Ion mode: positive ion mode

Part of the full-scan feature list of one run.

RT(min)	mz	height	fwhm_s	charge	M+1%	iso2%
12.33	370.097	4.0e4	15	-	-	-
12.36	297.056	4.6e4	11	-	-	-
12.39	341.003	9.2e4	22	-	-	-
12.39	362.985	4.5e4	19	-	-	-
12.41	384.967	4.6e4	17	-	-	-
12.44	505.975	1.0e5	15	-	-	-
12.46	606.084	1.6e5	15	1	23	-
12.46	628.066	4.1e4	14	-	-	-
12.51	505.960	2.4e5	20	-	-	-
12.51	157.170	1.0e5	127	-	-	-
12.51	356.075	6.3e4	12	-	-	-
12.51	527.941	5.2e4	20	-	-	-
12.51	507.962	4.9e4	20	-	-	-
12.51	522.988	4.8e4	22	-	-	-
12.54	116.071	3.2e5	19	1	7	5
12.54	369.249	1.5e5	25	1	24	-
12.54	176.139	1.3e5	31	-	-	-
12.54	546.988	1.2e5	17	1	21	-
12.54	115.087	6.7e4	20	-	-	-
12.54	112.051	4.8e4	31	-	-	-
12.57	88.038	4.9e4	12	-	-	-
12.59	188.055	1.2e5	26	-	-	-
12.62	438.182	1.1e5	14	-	-	-
12.62	811.051	4.2e4	14	-	-	-
12.64	84.044	9.0e4	23	-	-	-
12.64	789.076	5.0e4	17	-	-	-
12.67	350.056	2.4e5	19	-	-	-
12.67	288.082	2.1e5	14	1	12	-
12.67	289.066	1.9e5	14	-	-	-
12.67	88.039	1.1e5	11	-	-	-
12.67	409.156	1.0e5	14	-	-	-
12.67	476.198	7.9e4	15	1	28	-
12.67	245.077	7.1e4	14	-	-	-
12.67	598.075	5.9e4	15	-	-	-
12.67	136.039	5.2e4	17	-	-	-
12.67	131.045	4.4e4	15	-	-	-
12.67	328.054	4.2e4	11	-	-	-
12.69	351.150	3.2e5	15	1	11	-
12.69	364.146	3.1e5	14	1	13	-
12.69	159.040	1.9e5	14	-	-	-
12.69	70.350	1.5e5	12	-	-	-
12.69	649.134	1.5e5	11	1	19	-
12.69	539.163	1.4e5	15	1	23	-
12.69	655.144	9.7e4	11	1	23	-
12.69	306.111	6.2e4	14	-	-	-
12.69	306.107	5.0e4	14	-	-	-
12.69	266.050	4.5e4	15	-	-	-
12.69	270.072	4.4e4	15	-	-	-
12.69	185.056	4.2e4	15	-	-	-
12.69	70.349	4.2e4	12	-	-	-
12.72	292.988	7.8e4	23	-	-	-
12.72	369.088	7.0e4	17	-	-	-
12.72	394.193	4.7e4	14	-	-	-
12.77	392.082	6.5e4	15	-	-	-
12.77	199.143	5.7e4	25	-	-	-
12.77	372.038	5.2e4	17	-	-	-
12.80	144.102	2.9e5	20	1	9	-
12.80	424.102	1.9e5	14	1	19	-
12.82	255.097	7.3e4	56	-	-	-
12.90	129.139	9.1e4	23	-	-	-
12.90	340.063	7.3e4	29	-	-	-
12.93	146.165	4.7e5	19	1	6	-
12.93	328.058	8.7e4	19	-	-	-
12.95	306.075	3.8e5	19	1	11	5
12.98	142.948	7.2e4	278	-	-	-
13.00	330.072	7.1e4	74	-	-	-
13.06	309.079	1.3e5	22	-	-	-
13.13	262.050	6.2e4	20	-	-	-
13.13	988.764	5.9e4	8	-	-	-
13.16	144.982	2.3e5	19	1	6	-
13.16	567.948	8.9e4	26	-	-	-
13.16	585.959	6.2e4	25	-	-	-
13.19	562.993	1.5e5	22	1	19	-
13.19	563.977	1.3e5	20	1	24	19
13.19	643.944	5.3e4	20	-	-	-
13.19	988.352	4.9e4	23	-	-	-
13.19	583.964	4.1e4	19	-	-	-
13.21	586.994	3.4e5	22	1	29	18
13.21	545.967	2.5e5	23	1	36	-
13.21	467.107	7.8e4	14	1	23	-
13.21	988.823	6.9e4	12	-	-	-
13.21	567.964	6.6e4	19	-	-	-
13.24	545.982	1.8e5	22	-	-	-
13.24	152.057	1.5e5	40	-	-	-
13.24	988.587	1.1e5	12	-	-	-
13.24	598.068	6.5e4	16	1	19	-
13.24	989.764	5.6e4	12	-	-	-
13.24	405.009	4.4e4	16	-	-	-
13.26	988.646	1.1e5	12	-	-	-
13.26	988.528	5.7e4	16	1	62	-
13.31	104.071	2.4e5	256	-	-	-
13.37	144.982	2.6e5	77	-	-	-
13.37	130.086	2.5e5	6	-	-	-
13.37	177.087	7.0e4	30	-	-	-
13.37	988.411	6.1e4	17	1	55	-
13.39	988.470	7.7e4	25	-	-	-
13.39	988.941	6.2e4	20	-	-	-
13.47	988.705	8.2e4	6	-	-	-
13.50	988.588	6.6e4	9	-	-	-
13.52	989.469	4.6e4	14	-	-	-
